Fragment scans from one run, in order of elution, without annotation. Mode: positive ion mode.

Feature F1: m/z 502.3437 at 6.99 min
strong (>30%): 401.2239 457.2866
medium (5-30%): 289.0974 345.1614 485.2791

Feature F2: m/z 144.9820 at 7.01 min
strong (>30%): 121.9660
medium (5-30%): 100.1120 103.9554 144.9820

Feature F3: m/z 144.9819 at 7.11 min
strong (>30%): 121.9660
medium (5-30%): 100.1119 103.9554 144.9819

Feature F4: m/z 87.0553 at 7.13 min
strong (>30%): 87.0553
medium (5-30%): 87.0630 87.0916
weak (<5%): 87.0997

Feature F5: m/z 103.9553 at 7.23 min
strong (>30%): 86.0601
medium (5-30%): 87.0440 100.9538

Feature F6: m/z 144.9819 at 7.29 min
strong (>30%): 121.9660
medium (5-30%): 100.1120 103.9554 144.9820

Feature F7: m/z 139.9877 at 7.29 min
strong (>30%): 116.9718
medium (5-30%): 98.9613

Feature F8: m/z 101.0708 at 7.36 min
strong (>30%): 101.0710
weak (<5%): 84.0443

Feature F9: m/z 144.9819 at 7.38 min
strong (>30%): 121.9661
medium (5-30%): 100.1120 103.9555 144.9821

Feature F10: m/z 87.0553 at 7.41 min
strong (>30%): 87.0553
medium (5-30%): 87.0634 87.0919 87.0995

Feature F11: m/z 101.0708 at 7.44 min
strong (>30%): 101.0710
weak (<5%): 96.0223

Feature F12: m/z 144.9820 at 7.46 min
strong (>30%): 121.9660
medium (5-30%): 100.1120 103.9555 144.9820

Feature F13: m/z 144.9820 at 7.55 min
strong (>30%): 121.9661
medium (5-30%): 100.1120 103.9555 144.9821

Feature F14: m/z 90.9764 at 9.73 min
strong (>30%): 88.0042
medium (5-30%): 84.9457 89.0019

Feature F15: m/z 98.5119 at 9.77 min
strong (>30%): 87.0040
medium (5-30%): 77.9990 81.0450 90.9476 96.0092

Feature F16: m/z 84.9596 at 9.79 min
strong (>30%): 84.9597
medium (5-30%): 85.0397 85.0473 85.0761
weak (<5%): 84.9112

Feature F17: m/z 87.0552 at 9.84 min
strong (>30%): 87.0553 87.0633
medium (5-30%): 87.0041
weak (<5%): 87.0915

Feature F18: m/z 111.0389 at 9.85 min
strong (>30%): 87.0041 88.0042 97.0095
medium (5-30%): 79.0180
weak (<5%): 77.9989

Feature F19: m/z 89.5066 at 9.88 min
strong (>30%): 87.0040
medium (5-30%): 77.9989

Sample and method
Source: Homo sapiens
MS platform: Q Exactive
Study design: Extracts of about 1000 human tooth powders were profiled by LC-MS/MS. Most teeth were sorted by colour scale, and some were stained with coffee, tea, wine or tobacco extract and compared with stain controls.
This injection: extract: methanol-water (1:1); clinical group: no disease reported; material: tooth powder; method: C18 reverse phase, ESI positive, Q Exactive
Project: phase2 1000 teeth
Repository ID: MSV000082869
